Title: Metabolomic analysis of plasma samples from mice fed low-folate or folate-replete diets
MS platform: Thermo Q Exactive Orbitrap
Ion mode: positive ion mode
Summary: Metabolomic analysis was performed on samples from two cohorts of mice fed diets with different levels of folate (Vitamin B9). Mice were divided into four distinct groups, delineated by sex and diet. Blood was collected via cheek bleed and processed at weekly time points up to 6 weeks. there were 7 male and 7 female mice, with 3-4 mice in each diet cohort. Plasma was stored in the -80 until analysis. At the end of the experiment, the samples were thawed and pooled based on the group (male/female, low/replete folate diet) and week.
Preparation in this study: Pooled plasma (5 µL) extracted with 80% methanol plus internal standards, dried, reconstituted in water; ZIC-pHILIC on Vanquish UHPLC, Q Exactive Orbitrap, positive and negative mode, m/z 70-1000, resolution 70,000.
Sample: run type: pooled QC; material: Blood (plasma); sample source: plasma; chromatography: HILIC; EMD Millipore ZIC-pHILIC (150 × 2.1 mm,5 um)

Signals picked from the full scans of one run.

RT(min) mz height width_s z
13.94 114.091 9.6e5 11 -
14.08 124.087 1.1e6 294 -
14.17 386.206 4.2e5 24 1
14.19 116.071 3.4e5 35 -
14.21 175.119 5.2e7 25 1
14.21 130.098 6.6e5 25 -
14.21 184.124 3.8e5 24 -
14.23 158.092 8.6e5 24 1
14.23 176.116 7.3e5 25 1
14.25 185.127 8.9e6 24 -
14.37 117.091 1.3e6 42 -
14.41 89.060 2.4e6 546 -
14.41 73.065 1.9e6 181 -
14.41 144.982 1.2e6 60 -
14.45 114.091 1.1e6 36 -
14.55 118.086 9.4e5 47 -
14.63 118.086 1.0e6 7 -
14.63 189.135 3.4e5 21 -
14.77 114.091 9.4e5 6 -
15.21 114.091 9.8e5 56 -
15.29 117.091 1.2e6 46 -
15.53 144.982 1.3e6 51 -
15.53 118.086 1.2e6 53 -
15.76 262.888 5.0e5 19 -
15.76 212.085 3.6e5 83 -
15.78 257.933 7.0e5 18 -
15.88 104.071 7.0e5 186 -
15.94 118.086 1.3e6 23 -
16.04 117.091 1.3e6 76 -
16.04 114.091 1.2e6 23 -
16.10 118.086 1.3e6 11 -
16.26 95.060 1.1e6 154 -
16.26 214.099 4.0e5 248 -
16.30 212.103 3.3e5 167 -
16.38 115.112 7.1e5 271 -
16.42 144.982 1.3e6 59 -
16.60 118.086 1.3e6 123 -
16.76 144.982 1.4e6 74 -
16.76 114.091 1.1e6 135 -
16.76 194.085 4.5e5 219 -
16.80 95.060 1.0e6 18 -
16.80 193.095 3.9e5 185 -
16.88 152.047 3.7e5 353 -
17.05 117.091 1.2e6 15 -
17.05 212.087 3.7e5 75 -
17.19 95.060 1.1e6 27 -
17.25 128.954 2.1e6 57 -
17.31 212.106 3.6e5 226 -
17.35 212.085 3.7e5 138 -
17.39 128.954 2.5e6 8 -
17.39 73.065 1.9e6 34 -
17.39 117.091 1.2e6 27 -
17.39 136.105 1.2e6 438 -
17.57 117.091 1.2e6 7 -
17.57 95.060 1.0e6 7 -
17.59 445.164 3.8e5 105 -
17.69 95.060 9.6e5 8 -
17.87 405.199 4.7e5 223 -
17.95 144.982 1.4e6 25 -
17.95 236.073 4.5e5 202 -
17.99 614.810 3.1e5 28 -
18.01 486.838 8.2e5 30 -
18.03 128.953 3.1e7 17 1
18.03 234.918 4.3e6 25 1
18.03 274.910 3.9e6 30 -
18.03 157.084 2.1e6 24 1
18.03 340.882 2.0e6 31 1
18.03 168.946 1.8e6 17 -
18.03 380.874 1.5e6 31 -
18.03 446.846 1.3e6 30 -
18.03 166.975 1.0e6 20 -
18.03 213.146 9.3e5 21 1
18.03 235.080 7.5e5 205 -
18.03 658.774 5.7e5 26 -
18.03 508.846 3.5e5 28 -
18.03 252.025 3.5e5 15 -
18.03 208.939 3.3e5 24 -
18.03 530.829 3.2e5 29 -
18.05 212.033 1.8e6 20 1
18.05 318.900 3.2e5 32 -
18.07 402.882 3.3e5 31 -
18.09 194.115 4.9e5 25 -
18.09 592.828 3.2e5 29 -
18.11 234.077 9.8e6 219 -
18.11 424.864 4.2e5 31 -
18.11 592.802 3.7e5 29 -
18.11 764.736 3.5e5 23 -
18.13 552.811 9.7e5 29 -
18.29 95.060 1.1e6 17 -
18.29 112.087 7.3e5 261 -
18.31 73.065 1.9e6 49 -
18.31 117.091 1.3e6 43 -
18.33 144.982 1.2e6 10 -
18.35 258.936 4.6e5 16 -
18.35 324.908 3.7e5 13 -
18.39 250.892 5.3e5 34 -
18.41 396.848 3.2e5 18 -
18.45 144.982 1.2e6 12 -
18.45 356.856 3.7e5 23 -
18.47 290.884 6.6e5 28 -
18.49 250.051 1.1e7 48 -
18.49 144.928 3.0e6 12 -
18.49 117.091 1.3e6 24 -
18.49 95.060 9.9e5 8 -
18.49 252.049 8.8e5 40 1
18.49 115.112 6.7e5 118 -
18.51 114.091 1.0e6 67 -
18.51 306.858 4.2e5 22 -
18.57 144.928 2.7e6 5 -
18.57 160.901 1.9e6 18 -
18.57 243.981 4.4e5 18 -
18.57 421.173 3.8e5 38 1
18.61 144.982 1.2e6 7 -
18.61 251.054 7.8e5 42 1
18.61 112.087 6.9e5 71 -
18.61 176.875 4.3e5 15 -
18.61 266.866 3.9e5 21 -
18.65 95.060 1.0e6 7 -
18.71 128.954 2.2e6 15 -
18.80 144.982 1.3e6 28 -
18.80 95.060 9.5e5 8 -
18.82 117.091 1.1e6 16 -
18.86 95.060 9.6e5 6 -
18.88 128.954 2.5e6 10 -
19.06 212.106 3.8e5 69 -
19.14 168.069 3.2e5 94 -
19.24 144.982 1.1e6 11 -
19.26 95.060 9.7e5 13 -
19.28 405.199 4.0e5 75 -
19.30 212.105 3.3e5 100 -
19.32 95.060 9.2e5 12 -
19.36 144.928 5.0e5 41 -
19.42 144.982 1.1e6 7 -
19.50 73.065 1.8e6 76 -
19.50 117.091 1.3e6 58 -
19.50 144.982 1.2e6 7 -
19.50 114.091 8.5e5 16 -
19.52 212.085 4.1e5 97 -
19.56 102.055 7.7e5 41 -
19.60 144.982 1.1e6 7 -
19.68 194.085 5.2e5 97 -
19.72 234.077 8.8e6 73 -
19.72 118.086 1.3e6 108 -
19.72 95.060 9.8e5 19 -
19.72 212.087 3.9e5 86 -
19.78 445.165 5.1e5 59 -
19.84 144.982 1.1e6 18 -
19.88 193.095 3.1e5 59 -
19.91 95.060 1.0e6 11 -
19.93 112.087 6.4e5 25 -
19.93 236.073 4.2e5 70 -
19.95 114.091 8.5e5 16 -
19.95 235.081 6.7e5 71 1
19.99 374.903 3.5e5 67 1
19.99 143.040 3.2e5 96 -
